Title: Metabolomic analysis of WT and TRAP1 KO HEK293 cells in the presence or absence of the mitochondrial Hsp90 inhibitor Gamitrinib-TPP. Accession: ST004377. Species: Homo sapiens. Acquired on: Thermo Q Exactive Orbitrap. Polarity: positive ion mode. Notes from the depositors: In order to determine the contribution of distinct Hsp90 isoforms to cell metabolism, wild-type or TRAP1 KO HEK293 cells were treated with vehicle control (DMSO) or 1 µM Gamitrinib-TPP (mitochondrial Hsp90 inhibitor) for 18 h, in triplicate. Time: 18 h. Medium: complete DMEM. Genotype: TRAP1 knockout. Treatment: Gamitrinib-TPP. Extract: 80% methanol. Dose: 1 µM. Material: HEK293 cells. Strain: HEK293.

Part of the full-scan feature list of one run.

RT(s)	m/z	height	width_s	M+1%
619	180.003	1.2e5	16	-
619	262.128	1.1e5	13	-
619	407.075	9.3e4	8	-
619	352.078	8.6e4	6	-
619	173.030	8.1e4	14	-
619	299.052	8.0e4	7	-
619	283.075	7.7e4	11	-
619	318.097	6.7e4	7	-
619	230.045	6.2e4	8	-
619	155.118	5.7e4	15	-
619	97.076	5.6e4	18	-
619	593.147	4.9e4	5	-
619	532.141	2.4e4	12	-
620	390.105	2.0e5	11	-
620	330.096	1.8e5	10	-
620	161.092	1.7e5	16	-
620	130.063	1.2e5	12	-
620	166.052	1.1e5	12	-
620	446.109	1.0e5	8	-
620	126.055	9.8e4	50	-
620	96.044	9.0e4	26	-
620	402.133	8.3e4	10	-
620	126.091	7.1e4	26	-
620	406.985	6.8e4	10	-
620	396.129	6.5e4	12	-
620	112.076	4.9e4	13	-
620	111.092	2.4e4	15	-
622	335.094	1.9e5	11	12
622	291.021	1.7e5	8	-
622	385.003	1.7e5	11	-
622	383.115	1.4e5	12	-
622	121.063	9.6e4	13	-
622	82.052	8.1e4	5	-
622	179.056	8.0e4	10	-
622	350.087	6.9e4	6	-
622	424.115	6.3e4	10	-
622	120.071	6.3e4	12	-
622	328.106	6.0e4	8	-
622	308.114	5.7e4	7	-
622	198.043	5.4e4	15	-
622	457.133	5.3e4	10	-
622	284.135	4.9e4	7	-
622	196.030	4.6e4	11	-
623	341.080	7.3e4	8	-
623	217.129	6.7e4	10	-
623	142.048	5.8e4	6	-
623	193.095	5.6e4	8	-
623	226.080	5.5e4	7	-
623	127.087	5.1e4	15	-
623	267.032	5.1e4	5	-
623	126.078	4.4e4	13	-
623	152.082	3.8e4	6	-
624	138.066	1.5e5	17	-
624	111.055	1.4e5	23	-
624	295.031	1.1e5	6	-
624	82.052	1.0e5	11	-
624	127.073	9.4e4	24	-
624	90.058	5.4e4	8	-
624	494.079	5.2e4	10	-
624	152.071	4.9e4	15	-
624	180.159	4.5e4	16	-
624	75.063	4.3e4	12	-
624	216.014	3.9e4	13	-
624	351.068	3.8e4	10	-
624	261.120	3.7e4	13	-
624	237.196	3.6e4	17	-
624	91.052	3.4e4	11	-
624	164.107	3.3e4	5	-
624	392.287	3.2e4	13	-
625	153.991	2.2e5	7	-
625	131.082	2.0e5	23	-
625	307.026	1.5e5	17	-
625	144.982	9.8e4	14	-
625	140.002	7.2e4	15	-
625	200.023	6.0e4	18	-
625	172.170	5.3e4	16	-
625	89.071	5.1e4	19	-
625	115.087	4.8e4	12	-
625	208.075	4.5e4	10	-
625	136.112	4.4e4	16	-
625	251.054	4.4e4	6	-
625	272.017	3.9e4	10	-
625	128.953	3.8e4	5	-
625	331.042	3.8e4	5	-
625	169.134	3.7e4	13	-
625	384.007	3.5e4	7	-
625	159.113	3.2e4	11	-
625	199.180	3.1e4	9	-
625	160.097	2.9e4	9	-
625	259.190	2.8e4	13	-
625	222.005	1.4e4	5	-
626	156.085	2.2e5	12	-
626	344.090	1.1e5	17	-
626	137.046	9.1e4	19	-
626	139.050	8.8e4	18	-
626	311.026	8.4e4	7	-
626	495.075	8.1e4	12	-
626	90.091	7.3e4	22	-
626	156.091	6.8e4	9	-
626	454.022	5.7e4	5	-
